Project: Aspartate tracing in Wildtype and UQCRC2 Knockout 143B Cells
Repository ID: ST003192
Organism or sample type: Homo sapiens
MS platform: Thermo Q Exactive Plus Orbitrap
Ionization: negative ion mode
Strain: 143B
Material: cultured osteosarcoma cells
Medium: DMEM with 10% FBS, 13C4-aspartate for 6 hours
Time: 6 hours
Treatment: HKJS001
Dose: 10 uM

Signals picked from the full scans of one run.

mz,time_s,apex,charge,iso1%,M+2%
120.055,5,7.9e4,-,-,-
111.080,6,2.4e4,-,-,-
108.020,8,4.1e4,-,-,-
174.120,9,2.5e4,-,-,-
88.039,11,2.6e5,-,-,-
186.120,11,2.9e4,-,-,-
91.039,11,2.8e4,-,-,-
163.075,11,2.6e4,-,-,-
97.039,11,2.3e4,-,-,-
73.028,14,2.0e5,-,-,-
108.020,14,5.0e4,-,-,-
115.039,15,2.4e5,-,-,-
98.023,15,2.2e5,-,-,-
164.107,15,2.8e4,-,-,-
178.086,15,2.5e4,-,-,-
197.081,15,2.4e4,-,-,-
139.039,18,3.3e4,-,-,-
179.055,18,3.0e4,-,-,-
208.097,18,2.8e4,-,-,-
93.000,18,2.4e4,-,-,-
157.115,20,8.8e4,-,-,-
135.944,21,2.5e5,-,-,-
172.957,21,3.1e4,-,-,-
97.064,21,3.0e4,-,-,-
150.091,21,2.8e4,-,-,-
167.034,21,2.3e4,-,-,-
107.035,23,1.8e5,-,-,-
137.939,23,1.0e5,-,-,-
130.040,23,6.6e4,-,-,-
148.050,23,4.8e4,-,-,-
118.040,23,4.4e4,-,-,-
193.086,23,3.0e4,-,-,-
122.060,23,2.4e4,-,-,-
125.899,24,3.2e4,-,-,-
191.107,24,2.9e4,-,-,-
73.028,25,1.9e5,-,-,-
209.948,25,3.0e4,-,-,-
82.040,25,2.7e4,-,-,-
138.055,25,2.6e4,-,-,-
207.138,25,2.5e4,-,-,-
